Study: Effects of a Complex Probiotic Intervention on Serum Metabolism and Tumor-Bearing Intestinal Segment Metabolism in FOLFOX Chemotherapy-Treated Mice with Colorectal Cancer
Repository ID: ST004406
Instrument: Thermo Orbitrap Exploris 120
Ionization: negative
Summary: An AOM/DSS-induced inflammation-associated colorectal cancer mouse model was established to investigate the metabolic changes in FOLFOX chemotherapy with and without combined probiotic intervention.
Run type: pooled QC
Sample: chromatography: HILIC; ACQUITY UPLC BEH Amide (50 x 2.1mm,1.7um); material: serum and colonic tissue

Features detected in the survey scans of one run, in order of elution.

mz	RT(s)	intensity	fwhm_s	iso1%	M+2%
1039.056	174	1.0e5	3	-	-
173.081	174	1.0e5	7	-	-
106.980	174	9.2e4	5	-	-
523.028	174	9.2e4	4	-	-
430.953	174	8.6e4	4	-	-
461.311	174	8.5e4	9	-	-
918.052	174	8.0e4	4	-	-
128.007	174	7.7e4	3	-	-
238.092	174	7.7e4	9	-	-
233.056	174	6.4e4	3	-	-
80.965	174	6.2e4	3	-	-
188.056	174	5.9e4	7	-	-
207.044	174	5.5e4	3	-	-
90.009	174	4.2e4	26	-	-
181.028	175	1.6e6	3	-	-
87.008	175	1.3e6	9	-	-
403.101	175	1.1e6	7	16	-
492.118	175	7.0e5	6	23	7
211.039	175	5.0e5	3	-	-
396.004	175	2.7e5	5	-	-
364.091	175	2.2e5	7	-	-
147.029	175	1.8e5	11	-	-
554.156	175	1.7e5	6	-	-
185.056	175	1.4e5	5	-	-
793.040	175	1.4e5	4	-	-
185.021	175	1.4e5	3	-	-
227.128	175	1.1e5	3	-	-
349.124	175	1.1e5	3	-	-
283.102	175	1.0e5	3	-	-
357.109	175	9.7e4	4	-	-
154.017	175	7.6e4	3	-	-
328.235	175	7.3e4	36	-	-
284.043	175	6.8e4	9	-	-
85.029	175	1.6e6	9	6	-
359.118	175	9.9e5	3	14	-
95.013	175	9.6e5	4	-	-
286.977	175	8.1e5	3	-	-
221.066	175	7.4e5	9	9	-
125.024	175	6.8e5	5	-	-
281.995	175	5.9e5	7	-	-
83.013	175	5.3e5	4	-	-
73.029	175	3.7e5	12	-	-
484.132	175	3.5e5	3	-	-
274.140	175	3.3e5	3	-	-
128.035	175	3.3e5	3	-	-
103.003	175	2.7e5	5	-	-
116.928	175	2.5e5	5	-	-
115.040	175	2.5e5	3	-	-
97.029	175	2.4e5	4	-	-
417.999	175	2.3e5	2	-	-
558.984	175	2.2e5	4	-	-
172.061	175	2.1e5	6	-	-
268.066	175	2.1e5	3	-	-
91.028	175	2.0e5	10	-	-
205.052	175	1.9e5	4	-	-
155.045	175	1.9e5	11	-	-
75.008	175	1.8e5	14	-	-
89.020	175	1.8e5	5	-	-
88.004	175	1.7e5	3	-	-
155.001	175	1.7e5	47	-	-
202.071	175	1.6e5	7	-	-
221.984	175	1.5e5	3	-	-
99.045	175	1.4e5	3	-	-
112.051	175	1.3e5	59	-	-
74.024	175	1.2e5	2	-	-
288.973	175	1.2e5	6	-	-
464.106	175	8.9e4	5	-	-
261.045	175	7.4e4	11	-	-
321.079	175	7.0e4	3	-	-
141.004	175	6.6e4	3	-	-
281.258	175	6.0e4	3	-	-
91.776	175	4.5e4	4	-	-
220.178	175	3.8e4	5	-	-
546.171	176	8.6e5	3	-	-
326.108	176	7.5e5	3	-	-
139.026	176	7.1e5	5	-	-
103.040	176	5.9e5	16	-	-
206.010	176	5.6e5	4	-	-
226.082	176	4.0e5	12	9	-
217.036	176	3.7e5	4	-	-
105.019	176	3.6e5	3	-	-
116.035	176	2.4e5	3	-	-
363.998	176	2.4e5	3	-	-
173.056	176	1.8e5	11	-	-
299.005	176	1.8e5	4	-	-
329.027	176	1.6e5	3	-	-
89.028	176	1.4e5	5	-	-
133.014	176	1.2e5	11	-	-
267.082	176	9.1e4	3	-	-
190.071	176	9.0e4	3	-	-
199.010	176	8.8e4	3	-	-
163.024	176	8.3e4	11	-	-
158.045	176	7.6e4	4	-	-
134.046	176	6.9e4	4	-	-
326.144	177	2.2e5	2	-	-
301.201	177	8.4e4	2	-	-
291.026	177	6.5e4	3	-	-
236.970	177	6.5e4	8	-	-
171.040	177	6.0e4	17	-	-
316.061	177	5.3e4	3	-	-
307.263	177	5.2e4	51	-	-
257.938	177	4.2e4	3	-	-
208.984	177	7.1e5	3	-	-
275.031	177	6.1e5	3	-	-
102.056	177	3.0e5	4	-	-
119.976	177	2.6e5	7	-	-
261.028	177	2.2e5	3	-	-
302.072	177	1.8e5	4	-	-
314.064	177	1.7e5	6	-	-
157.025	177	8.1e4	6	-	-
331.082	177	7.8e4	8	-	-
402.088	177	5.0e4	3	-	-
163.061	177	4.0e4	3	-	-
112.988	177	3.1e4	3	-	-
341.083	178	1.6e6	4	11	-
274.060	178	3.7e5	3	-	-
325.087	178	2.7e5	5	16	-
245.113	178	2.6e5	3	-	-
407.130	178	2.3e5	3	-	-
217.082	178	1.9e5	3	-	-
323.134	178	1.8e5	3	-	-
304.235	178	1.6e5	62	-	-
258.082	178	1.4e5	3	-	-
229.007	178	1.4e5	3	-	-
365.088	178	8.9e4	5	-	-
398.123	178	8.2e4	3	-	-
246.980	178	4.2e4	5	-	-
457.235	178	3.8e4	3	-	-
136.862	178	3.8e4	3	-	-
643.087	178	3.6e4	3	-	-
248.972	178	3.3e4	3	-	-
182.988	178	2.9e4	3	-	-
204.087	179	1.0e5	6	-	-
224.958	179	8.3e4	4	-	-
293.068	179	7.4e4	3	-	-
117.068	179	5.1e4	3	-	-
242.220	179	3.1e4	3	-	-
144.030	179	1.2e6	3	-	-
199.037	179	1.1e6	2	-	-
736.915	179	8.8e5	2	62	-
766.925	179	8.4e5	3	78	-
765.918	179	5.0e5	3	76	-
735.907	179	4.4e5	3	-	-
162.939	179	2.1e5	3	-	-
260.022	179	1.5e5	3	-	-
307.083	179	1.4e5	6	-	-
335.078	179	7.3e4	3	-	-
160.061	179	4.5e4	5	-	-
328.106	180	4.6e5	3	-	-
769.948	180	1.7e5	3	87	-
738.929	180	7.8e4	3	-	-
378.240	180	7.2e4	15	-	-
171.102	180	4.8e4	12	-	-
269.088	181	1.7e6	5	10	-
278.087	181	1.5e6	5	12	-
528.277	181	8.4e5	3	-	-
180.066	181	6.8e5	3	-	-
260.077	181	4.6e5	5	-	-
217.022	181	3.4e5	5	-	-
189.066	181	2.0e5	7	-	-
114.056	181	1.5e5	13	-	-
244.082	181	1.4e5	5	-	-
137.024	181	7.4e4	7	-	-
223.027	181	6.2e4	6	-	-
263.058	181	5.5e4	6	-	-
156.052	181	4.9e4	5	-	-
271.105	181	1.4e6	3	-	-
113.024	181	1.3e6	5	-	-
253.092	181	7.8e5	4	10	-
244.058	181	6.5e5	4	-	-
87.008	181	4.3e5	5	-	-
177.040	181	3.4e5	6	-	-
278.043	181	2.9e5	3	-	-
313.113	181	2.8e5	4	-	-
198.074	181	2.4e5	4	-	-
218.021	181	2.0e5	3	-	-
223.081	181	2.0e5	3	-	-
262.092	181	1.7e5	5	-	-
550.874	181	1.4e5	5	-	-
147.946	181	1.3e5	5	-	-
352.212	181	1.2e5	6	-	-
200.032	181	1.1e5	4	-	-
490.913	181	9.1e4	5	-	-
159.029	181	9.0e4	5	-	-
495.303	181	8.6e4	3	-	-
149.944	181	7.8e4	6	-	-
743.866	181	7.8e4	3	-	-
237.061	181	6.9e4	6	-	-
199.001	181	6.7e4	3	-	-
367.991	181	5.4e4	3	-	-
110.024	181	4.9e4	10	-	-
506.887	182	2.0e6	3	11	36
310.933	182	1.7e6	3	7	19
686.809	182	1.7e6	3	16	52
187.001	182	1.3e6	3	-	-
588.832	182	1.1e6	3	13	44
410.001	182	1.1e6	3	12	17
784.785	182	9.8e5	3	25	58
392.879	182	9.0e5	5	10	28
507.978	182	8.6e5	3	14	35
744.850	182	8.5e5	3	28	-
246.020	182	6.6e5	3	-	-
490.855	182	6.6e5	5	9	35
604.863	182	6.5e5	3	10	47
142.975	182	6.1e5	4	-	-
114.980	182	6.1e5	5	-	-
434.947	182	5.6e5	3	-	-
882.762	182	5.3e5	3	25	-
336.970	182	4.2e5	3	-	-
159.965	182	4.2e5	3	-	-
605.957	182	3.8e5	3	-	-
158.969	182	3.6e5	5	-	-
454.917	182	3.5e5	3	-	-
532.923	182	3.3e5	3	-	-
648.849	182	3.1e5	5	30	50
312.024	182	2.9e5	3	-	-
337.053	182	2.8e5	4	-	-
982.729	182	2.7e5	3	-	-
436.905	182	2.6e5	3	-	-
980.738	182	2.4e5	3	-	-
228.063	182	2.4e5	4	-	-
137.996	182	2.4e5	4	-	-
314.979	182	2.3e5	6	-	-
238.993	182	2.3e5	4	-	-
412.956	182	2.2e5	5	-	-
353.208	182	2.1e5	5	29	-
844.828	182	2.1e5	3	-	-
510.933	182	2.0e5	4	-	-
338.928	182	1.9e5	3	-	-
690.807	182	1.9e5	3	-	-
452.900	182	1.9e5	3	-	-
453.896	182	1.7e5	4	-	-
391.151	182	1.7e5	3	-	-
411.089	182	1.6e5	3	-	-
212.956	182	1.6e5	5	-	-
356.939	182	1.6e5	3	-	-
630.900	182	1.5e5	3	-	-
608.908	182	1.5e5	3	-	-
1080.706	182	1.4e5	3	-	-
742.775	182	1.4e5	5	-	-
886.737	182	1.4e5	3	-	-
644.798	182	1.3e5	6	-	-
510.883	182	1.3e5	3	-	-
984.713	182	1.3e5	3	-	-
737.786	182	1.3e5	3	-	-
436.944	182	1.3e5	3	-	-
221.983	182	1.2e5	4	-	-
840.751	182	1.2e5	3	-	-
494.955	182	1.2e5	4	-	-
396.979	182	1.2e5	4	-	-
534.922	182	1.1e5	3	-	-
265.074	182	1.1e5	3	-	-
377.208	182	1.1e5	5	-	-
381.240	182	1.1e5	4	-	-
97.977	182	1.0e5	3	-	-
277.032	182	1.0e5	3	-	-
188.999	182	9.4e4	3	-	-
670.835	182	9.2e4	5	-	-
465.968	182	8.9e4	4	-	-
552.874	182	8.6e4	3	-	-
768.812	182	8.3e4	4	-	-
551.873	182	8.1e4	3	-	-
592.830	182	8.1e4	3	-	-
171.006	182	7.9e4	3	-	-
435.030	182	7.2e4	3	-	-
842.751	182	6.9e4	3	-	-
202.938	182	6.8e4	3	-	-
924.692	182	6.7e4	5	-	-
210.088	182	5.7e4	3	-	-
505.134	182	5.1e4	3	-	-
148.040	182	4.7e4	5	-	-
216.027	182	4.1e4	5	-	-
301.216	182	3.7e4	9	-	-
407.986	183	1.1e6	3	-	-
505.962	183	9.8e5	3	14	-
294.902	183	6.0e5	5	-	-
603.939	183	5.3e5	3	-	-
267.074	183	4.7e5	4	-	-
128.071	183	3.8e5	3	-	-
226.048	183	3.6e5	3	-	-
684.884	183	3.1e5	2	72	-
714.895	183	3.0e5	2	88	-
310.009	183	2.8e5	3	-	-
249.025	183	2.3e5	4	-	-
409.984	183	2.2e5	3	-	-
701.916	183	2.1e5	3	-	-
238.092	183	1.7e5	4	-	-
296.900	183	1.6e5	5	-	-
741.850	183	1.5e5	2	-	-
196.058	183	1.5e5	3	-	-
463.952	183	1.4e5	3	-	-
181.071	183	1.4e5	5	-	-
561.929	183	1.2e5	3	-	-
172.985	183	1.1e5	4	-	-
355.918	183	1.0e5	3	-	-
267.089	183	1.0e5	3	-	-
854.736	183	9.5e4	3	-	-
379.225	183	9.4e4	5	-	-
546.822	183	9.1e4	9	-	-
787.765	183	8.3e4	4	-	-
545.898	183	8.0e4	3	-	-
207.050	183	7.6e4	5	-	-
243.074	183	7.6e4	3	-	-
103.956	183	7.1e4	5	-	-
132.946	183	6.5e4	4	-	-
806.744	183	6.2e4	3	-	-
171.027	183	6.2e4	5	-	-
210.962	183	6.2e4	3	-	-
144.066	183	4.8e4	9	-	-
591.807	183	4.6e4	10	-	-
248.994	183	3.7e4	8	-	-
294.118	183	1.0e6	3	11	-
119.016	183	4.0e5	5	-	-
221.030	183	4.0e5	4	-	-
242.043	183	3.9e5	3	-	-
215.007	183	2.9e5	4	-	-
179.038	183	1.7e5	5	-	-
217.011	183	1.7e5	5	-	-
221.154	183	1.2e5	5	-	-
209.066	183	1.1e5	3	-	-
140.035	183	1.0e5	5	-	-
235.120	183	9.1e4	5	-	-
197.092	183	7.8e4	5	-	-
726.744	183	7.7e4	7	-	-
643.874	183	7.2e4	3	-	-
242.103	183	7.0e4	3	-	-
824.722	183	6.8e4	4	-	-
826.720	183	6.4e4	4	-	-
689.782	183	5.4e4	6	-	-
447.921	183	5.3e4	3	-	-
380.256	183	5.2e4	12	-	-
196.994	183	3.7e4	6	-	-
283.067	184	6.2e5	4	11	-
188.082	184	2.2e5	5	-	-
381.044	184	8.8e4	2	-	-
134.047	184	6.7e4	5	-	-
137.047	184	5.0e4	3	-	-
89.026	184	5.0e4	8	-	-
214.012	184	4.7e4	4	-	-
145.098	184	4.4e4	11	-	-
415.306	184	3.2e4	11	-	-
350.868	185	1.5e5	7	-	-
135.029	185	1.5e5	10	-	-
299.098	185	1.3e5	3	-	-
448.845	185	1.2e5	7	-	-
277.073	185	1.2e5	2	-	-
367.104	185	9.3e4	5	-	-
154.037	185	8.7e4	6	-	-
195.050	185	4.9e4	9	-	-
450.844	185	4.4e4	5	-	-
251.077	185	3.9e4	4	-	-
199.969	185	3.6e4	5	-	-
160.061	185	3.1e4	4	-	-
307.263	185	3.0e4	7	-	-
255.250	185	2.9e4	10	-	-
307.083	185	2.8e4	4	-	-
165.040	185	2.6e4	9	-	-
123.902	186	1.4e5	7	-	-
252.892	186	8.5e4	9	-	-
628.767	186	6.8e4	4	-	-
530.791	186	6.4e4	5	-	-
125.900	186	6.3e4	6	-	-
133.050	186	4.7e4	2	-	-
174.992	186	4.6e4	12	-	-
134.865	186	3.7e4	6	-	-
630.769	186	3.6e4	4	-	-
139.026	186	2.9e4	5	-	-
394.858	186	2.8e4	5	-	-
329.248	186	2.5e4	12	-	-
311.295	186	2.3e4	8	-	-
187.072	186	6.0e5	2	-	-
236.860	186	1.3e5	5	-	-
334.837	186	1.1e5	5	-	-
432.814	186	6.7e4	5	-	-
132.867	186	5.2e4	6	-	-
139.051	186	5.0e4	3	-	-
162.982	186	4.9e4	7	-	-
236.970	186	2.8e4	8	-	-
219.007	186	2.4e4	6	-	-
161.944	186	2.3e4	5	-	-
116.035	187	5.5e5	5	4	-
296.098	187	9.4e4	5	-	-
158.045	187	6.5e4	5	-	-
474.882	187	5.9e4	8	-	-
216.987	187	5.6e4	4	-	-
231.098	187	5.2e4	4	-	-
103.003	187	4.5e4	11	-	-
278.928	187	4.5e4	12	-	-
432.871	187	4.4e4	8	-	-
493.830	187	3.8e4	6	-	-
336.835	187	3.4e4	5	-	-
395.853	187	3.3e4	6	-	-
710.771	187	3.1e4	6	-	-
353.843	187	3.0e4	5	-	-
238.858	187	2.9e4	5	-	-
628.824	187	2.7e4	6	-	-
612.794	187	2.6e4	5	-	-
643.088	187	2.6e4	12	-	-
514.817	187	2.4e4	4	-	-
162.939	188	5.0e5	8	-	-
